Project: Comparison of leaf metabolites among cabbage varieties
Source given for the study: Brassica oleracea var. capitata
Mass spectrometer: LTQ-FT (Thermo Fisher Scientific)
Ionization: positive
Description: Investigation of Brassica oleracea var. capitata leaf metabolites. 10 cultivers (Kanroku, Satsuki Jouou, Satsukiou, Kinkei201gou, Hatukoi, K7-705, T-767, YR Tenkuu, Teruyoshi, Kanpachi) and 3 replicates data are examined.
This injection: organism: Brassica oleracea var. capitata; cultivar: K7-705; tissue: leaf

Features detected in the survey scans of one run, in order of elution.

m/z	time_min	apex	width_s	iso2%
380.300	12.08	5.0e4	13	-
173.129	12.08	4.2e4	11	-
1495.702	12.11	2.5e4	25	-
380.028	12.11	2.5e4	33	-
338.253	12.11	2.0e4	8	-
132.101	12.11	1.5e4	15	-
132.102	12.14	4.8e4	10	-
264.140	12.14	1.2e4	9	-
319.149	12.16	4.2e4	10	-
223.614	12.16	1.8e4	18	-
1101.621	12.16	1.4e4	42	-
379.038	12.19	3.7e4	32	-
182.080	12.19	2.6e4	5	-
297.039	12.19	2.6e4	11	-
177.105	12.19	1.9e4	15	-
313.119	12.21	4.0e4	9	-
313.115	12.21	3.0e4	7	-
149.074	12.24	4.8e4	11	-
173.074	12.24	2.7e4	11	-
263.083	12.24	1.8e4	7	-
811.918	12.28	2.8e4	64	-
810.937	12.28	9.9e3	93	-
818.912	12.32	2.3e4	29	-
380.037	12.35	1.0e4	52	-
249.206	12.38	1.8e4	24	-
224.185	12.38	1.0e4	25	-
266.232	12.42	3.1e4	28	-
541.280	12.45	1.3e4	46	-
132.102	12.51	2.4e4	14	-
164.074	12.51	2.2e4	11	-
338.253	12.51	1.1e4	11	-
173.126	12.54	4.4e4	11	-
1232.789	12.54	3.1e4	13	-
173.127	12.54	3.0e4	13	-
380.300	12.54	2.9e4	9	-
173.129	12.54	2.5e4	11	-
610.273	12.54	2.2e4	67	-
284.097	12.57	3.2e4	18	-
811.401	12.57	1.7e4	21	-
324.207	12.57	1.7e4	26	-
268.061	12.57	1.1e4	21	-
540.593	12.57	9.2e3	31	-
1119.648	12.57	7.8e3	29	-
381.035	12.61	1.5e4	27	-
470.356	12.61	1.4e4	16	-
753.065	12.61	1.3e4	20	-
610.210	12.64	1.9e4	25	-
612.207	12.68	2.8e4	68	-
391.284	12.68	1.3e4	33	-
540.946	12.73	2.9e4	68	-
309.997	12.73	8.5e3	32	-
274.006	12.73	7.2e3	20	-
236.184	12.76	3.6e4	39	-
324.066	12.80	4.3e4	5	-
270.154	12.80	2.4e4	8	-
381.035	12.83	1.6e4	17	-
540.612	12.85	4.0e4	116	-
249.206	12.85	1.8e4	18	-
268.061	12.85	1.7e4	21	-
198.185	12.85	1.1e4	24	-
294.263	12.85	1.0e4	28	-
834.407	12.89	7.0e3	39	-
796.271	12.92	2.0e4	11	-
626.278	12.97	7.3e3	64	-
798.247	13.00	2.3e4	9	-
781.221	13.00	2.1e4	13	-
798.271	13.00	1.9e4	9	-
781.245	13.00	1.6e4	15	-
324.207	13.00	1.4e4	17	-
391.284	13.00	1.4e4	17	-
274.006	13.00	1.1e4	39	-
607.264	13.04	1.1e4	99	-
268.061	13.07	1.6e4	10	-
198.185	13.07	1.1e4	14	-
325.139	13.11	2.0e4	9	-
224.185	13.11	1.4e4	38	-
236.184	13.14	4.0e4	65	-
235.183	13.14	2.5e4	7	-
391.284	13.14	1.4e4	11	-
269.811	13.14	6.8e3	16	-
469.353	13.20	5.3e4	79	-
540.604	13.20	7.5e3	57	-
359.754	13.20	7.1e3	11	-
381.035	13.23	1.6e4	38	-
1148.759	13.23	7.7e3	63	-
382.029	13.26	9.3e3	8	-
539.613	13.30	7.1e3	23	-
308.269	13.33	1.3e4	30	-
294.263	13.33	1.2e4	30	-
359.749	13.33	7.4e3	36	-
382.029	13.37	1.1e4	13	-
1121.730	13.37	8.0e3	77	-
539.620	13.37	7.5e3	21	-
324.207	13.45	1.2e4	29	-
198.185	13.45	1.2e4	22	-
325.139	13.49	4.1e4	18	-
391.284	13.49	1.2e4	31	-
195.087	13.49	7.2e3	82	-
469.348	13.52	8.0e3	29	-
508.148	13.56	2.0e4	9	-
269.812	13.56	7.6e3	25	-
1146.752	13.59	2.8e4	84	-
224.185	13.59	1.5e4	11	-
268.061	13.59	1.2e4	15	-
274.006	13.59	1.0e4	31	-
380.036	13.59	8.3e3	21	-
360.132	13.68	2.5e4	19	-
381.035	13.74	1.8e4	24	-
294.263	13.78	1.0e4	17	-
320.134	13.78	8.9e3	15	-
470.356	13.81	2.2e4	98	-
324.207	13.81	1.1e4	20	-
328.160	13.86	2.1e4	11	-
224.185	13.86	1.5e4	47	-
610.295	13.86	1.0e4	35	-
1495.698	13.86	8.6e3	23	-
551.351	13.90	2.3e4	37	-
249.206	13.93	2.0e4	82	-
508.148	13.93	1.5e4	13	-
391.284	13.93	1.4e4	22	-
268.061	13.93	1.3e4	16	-
274.006	13.93	7.3e3	11	-
222.037	13.93	6.8e3	15	-
198.185	13.97	1.3e4	31	-
324.207	13.97	1.1e4	11	-
382.029	13.97	1.0e4	9	-
469.353	14.00	4.4e4	25	-
540.946	14.00	3.0e4	57	-
540.604	14.00	7.0e3	17	-
379.038	14.03	4.3e4	121	-
199.029	14.03	9.3e3	18	-
1118.645	14.03	9.2e3	89	-
207.159	14.03	7.3e3	46	-
540.088	14.12	1.4e4	13	-
165.058	14.12	1.1e4	9	-
377.032	14.12	1.1e4	72	-
268.061	14.12	9.8e3	15	-
1125.683	14.12	9.2e3	55	-
377.041	14.15	5.2e4	132	-
266.232	14.15	4.0e4	118	-
376.046	14.15	1.2e4	127	-
542.085	14.15	1.2e4	11	-
381.035	14.19	1.8e4	23	-
489.159	14.19	1.1e4	13	-
539.616	14.19	9.2e3	30	-
269.810	14.19	7.5e3	25	-
269.815	14.22	7.4e3	13	-
324.206	14.26	1.2e4	24	-
382.029	14.26	1.2e4	24	-
309.997	14.31	9.9e3	16	-
380.236	14.36	3.6e4	10	-
811.918	14.36	2.4e4	108	-
249.206	14.36	2.2e4	13	-
337.160	14.36	1.7e4	14	-
223.615	14.39	1.1e4	13	-
163.088	14.42	3.3e4	13	-
506.186	14.49	2.9e4	16	-
811.376	14.49	1.7e4	53	-
379.030	14.49	1.5e4	27	-
412.196	14.53	3.3e4	6	-
811.401	14.53	2.2e4	55	-
223.619	14.53	1.8e4	8	-
277.157	14.53	1.6e4	14	-
610.273	14.53	1.5e4	33	-
146.062	14.55	5.4e4	8	-
523.090	14.55	4.7e4	15	-
308.143	14.55	3.8e4	12	-
146.064	14.55	3.5e4	15	-
754.321	14.55	1.5e4	22	-
163.088	14.57	4.6e4	16	-
308.140	14.57	2.4e4	15	-
1140.652	14.57	2.1e4	10	-
191.119	14.57	1.7e4	28	-
525.087	14.57	1.7e4	21	-
1495.698	14.60	3.1e4	19	-
205.100	14.60	2.3e4	13	-
407.087	14.60	2.2e4	12	-
754.301	14.60	1.4e4	21	-
223.617	14.60	1.3e4	27	-
207.112	14.62	4.9e4	11	-
291.123	14.62	2.3e4	15	-
291.108	14.62	1.2e4	7	-
236.184	14.64	3.8e4	30	-
484.111	14.64	3.4e4	6	-
207.114	14.66	1.9e4	7	-
207.110	14.69	2.9e4	7	-
1139.648	14.69	2.7e4	19	-
340.053	14.75	4.5e4	8	-
339.052	14.75	3.7e4	9	-
266.232	14.75	3.3e4	9	-
249.205	14.75	1.9e4	9	-
660.113	14.78	4.9e4	5	-
381.035	14.78	2.1e4	22	-
471.103	14.81	3.5e4	11	-
235.176	14.81	3.4e4	64	-
309.997	14.81	8.8e3	19	-
540.946	14.84	2.9e4	37	-
224.185	14.84	1.6e4	15	-
442.206	14.87	3.3e4	16	-
317.134	14.87	1.2e4	12	-
469.353	14.90	3.0e4	14	-
429.132	14.90	2.3e4	8	-
551.351	14.98	2.9e4	17	-
249.206	14.98	1.7e4	21	-
536.197	15.01	3.6e4	12	-
541.280	15.01	1.8e4	28	-
539.610	15.01	1.0e4	19	-
224.185	15.04	1.6e4	14	-
191.121	15.07	1.4e4	28	-
391.284	15.07	1.2e4	19	-
1148.759	15.07	7.7e3	14	-
220.118	15.10	5.4e4	8	-
379.038	15.10	4.6e4	31	-
442.194	15.10	2.0e4	7	-
220.116	15.10	2.0e4	7	-
163.090	15.10	1.2e4	18	-
220.114	15.10	1.0e4	7	-
381.035	15.13	1.8e4	24	-
610.274	15.13	1.7e4	49	-
382.029	15.13	1.6e4	69	-
198.185	15.13	1.1e4	24	-
308.000	15.13	1.0e4	22	-
354.075	15.21	3.0e4	12	-
746.235	15.21	1.4e4	10	-
354.070	15.24	2.4e4	10	-
199.029	15.24	1.1e4	35	-
249.206	15.27	2.1e4	43	-
308.000	15.27	1.0e4	20	-
224.185	15.31	1.5e4	10	-
243.182	15.31	1.5e4	16	-
812.418	15.31	8.3e3	32	-
391.284	15.34	1.3e4	36	-
506.186	15.34	1.3e4	10	-
294.263	15.34	1.2e4	43	-
198.185	15.37	1.3e4	18	-
521.335	15.40	1.6e4	11	-
503.187	15.40	1.3e4	13	-
243.183	15.45	4.4e4	8	-
485.358	15.45	3.7e4	9	-
951.261	15.45	3.0e4	8	-
191.121	15.45	9.6e3	8	-
472.217	15.48	3.3e4	8	-
224.185	15.48	1.4e4	13	-
302.194	15.51	2.1e4	8	-
302.190	15.51	1.4e4	10	-
199.029	15.51	1.0e4	12	-
309.997	15.51	9.0e3	35	-
610.295	15.55	9.8e3	24	-
469.353	15.58	3.3e4	41	-
789.169	15.58	1.8e4	13	-
789.192	15.58	1.4e4	13	-
381.035	15.61	2.0e4	27	-
198.185	15.65	1.2e4	23	-
294.263	15.70	1.1e4	13	-
442.207	15.73	1.2e4	11	-
236.184	15.76	4.7e4	47	-
308.000	15.76	1.1e4	41	-
223.614	15.76	7.5e3	17	-
469.353	15.79	3.9e4	49	-
1146.752	15.79	2.4e4	95	-
224.185	15.79	2.2e4	44	-
381.035	15.83	1.9e4	9	-
324.207	15.83	1.4e4	64	-
199.029	15.83	1.1e4	26	-
540.593	15.83	7.2e3	27	-
541.280	15.86	1.6e4	62	-
539.611	15.86	1.3e4	44	-
198.185	15.86	1.1e4	11	-
540.946	15.91	3.7e4	79	-
249.206	15.91	2.1e4	19	-
294.264	15.91	1.2e4	35	-
256.175	15.95	3.5e4	6	-
284.206	15.95	2.3e4	6	-
382.029	16.05	1.4e4	13	-
812.419	16.05	8.0e3	76	-
773.198	16.08	2.4e4	9	-
773.175	16.08	2.3e4	9	-
470.356	16.17	1.8e4	102	-
359.750	16.17	9.2e3	41	-
342.176	16.24	4.1e4	11	-
612.289	16.24	8.1e3	17	-
1113.292	16.27	4.5e4	9	-
266.232	16.30	4.8e4	184	-
378.039	16.30	3.6e4	110	-
381.035	16.30	2.4e4	13	-
298.097	16.35	3.6e4	9	-
309.997	16.35	1.3e4	39	-
199.029	16.35	9.7e3	9	-
223.620	16.35	8.5e3	35	-
1104.704	16.38	8.3e3	42	-
796.888	16.42	4.1e4	6	-
448.191	16.42	2.5e4	9	-
382.029	16.42	1.9e4	29	-
372.128	16.45	3.0e4	7	-
249.206	16.45	2.1e4	32	-
294.263	16.45	1.1e4	26	-
224.185	16.48	1.8e4	26	-
163.123	16.48	1.2e4	12	-
1260.352	16.51	2.0e4	8	-
372.128	16.58	5.4e4	10	-
372.119	16.58	6.9e3	12	-
236.184	16.61	5.3e4	54	-
963.376	16.61	3.7e4	16	-
951.240	16.61	3.0e4	8	-
987.462	16.61	2.9e4	12	-
733.155	16.61	2.4e4	8	-
425.066	16.61	1.5e4	10	-
811.401	16.64	1.9e4	10	-
382.029	16.64	1.8e4	13	-
195.087	16.64	7.2e3	10	-
811.918	16.71	2.8e4	209	-
612.208	16.71	1.8e4	135	-
269.809	16.74	7.5e3	13	-
391.284	16.82	1.3e4	32	-
834.407	16.82	9.0e3	34	-
207.159	16.82	8.1e3	58	-
309.997	16.82	7.6e3	13	-
1097.297	16.86	4.9e4	9	-
359.750	16.86	9.0e3	15	-
223.617	16.86	8.5e3	38	-
1104.705	16.89	7.0e3	41	-
381.035	16.92	2.0e4	30	-
610.273	16.92	1.7e4	67	-
641.270	16.92	1.3e4	51	-
377.046	16.92	6.9e3	31	-
382.029	16.96	1.7e4	15	-
391.283	16.96	1.0e4	11	-
300.201	16.99	3.1e4	7	-
354.191	16.99	1.6e4	11	-
1140.655	16.99	1.1e4	29	-
246.122	17.07	1.7e4	11	-
380.040	17.07	9.1e3	45	-
205.096	17.10	4.4e4	11	-
205.094	17.10	3.2e4	8	-
626.278	17.10	9.6e3	59	-
249.206	17.14	1.8e4	19	-
199.029	17.14	1.3e4	15	-
224.185	17.17	2.0e4	41	-
382.029	17.17	1.3e4	9	-
308.000	17.17	1.2e4	65	-
811.903	17.17	8.3e3	24	-
381.035	17.20	2.1e4	9	-
391.284	17.20	1.0e4	37	-
198.185	17.23	1.4e4	24	-
359.745	17.28	7.9e3	13	-
382.029	17.32	1.8e4	35	-
811.877	17.32	8.3e3	30	-
381.035	17.35	2.4e4	13	-
249.206	17.35	2.0e4	24	-
324.207	17.35	1.3e4	84	-
935.268	17.35	1.2e4	11	-
207.159	17.38	1.2e4	11	-
540.604	17.38	8.3e3	22	-
1141.323	17.41	1.8e4	9	-
199.029	17.41	1.3e4	15	-
380.038	17.41	1.1e4	33	-
541.281	17.45	1.5e4	34	-
308.000	17.45	1.4e4	32	-
198.185	17.45	1.3e4	19	-
819.415	17.45	1.0e4	78	-
549.181	17.53	1.6e4	8	-
812.418	17.53	1.1e4	50	-
282.279	17.53	7.1e3	33	-
965.256	17.56	1.4e4	8	-
309.997	17.60	1.2e4	36	-
324.207	17.60	1.1e4	17	-
269.811	17.60	9.1e3	26	-
236.184	17.63	4.3e4	13	-
224.185	17.63	1.8e4	26	-
294.264	17.63	1.6e4	57	-
319.150	17.63	9.9e3	9	-
195.065	17.66	1.0e4	11	-
359.747	17.66	9.3e3	43	-
876.259	17.71	1.9e4	13	-
1139.650	17.71	1.5e4	81	-
469.353	17.75	4.3e4	74	-
269.815	17.78	8.4e3	37	-
1146.753	17.85	2.2e4	35	-
834.909	17.85	7.8e3	43	-
380.037	17.88	1.3e4	22	-
294.264	17.88	1.2e4	23	-
377.046	17.88	7.5e3	43	-
531.170	17.93	2.8e4	9	-
541.281	17.93	2.0e4	9	-
549.181	17.93	1.7e4	9	-
309.997	17.93	1.0e4	35	-
539.631	17.93	9.1e3	18	-
1104.703	17.93	8.5e3	26	-
142.097	17.97	8.4e3	31	-
979.270	18.00	2.6e4	8	-
249.206	18.00	1.9e4	53	-
224.185	18.03	1.6e4	8	-
199.029	18.03	1.2e4	28	-
391.284	18.03	1.1e4	29	-
223.618	18.03	9.0e3	35	-
469.353	18.10	4.9e4	71	-
382.029	18.10	1.8e4	47	-
324.207	18.10	1.5e4	20	-
834.407	18.10	9.9e3	59	-
551.351	18.15	2.7e4	11	-
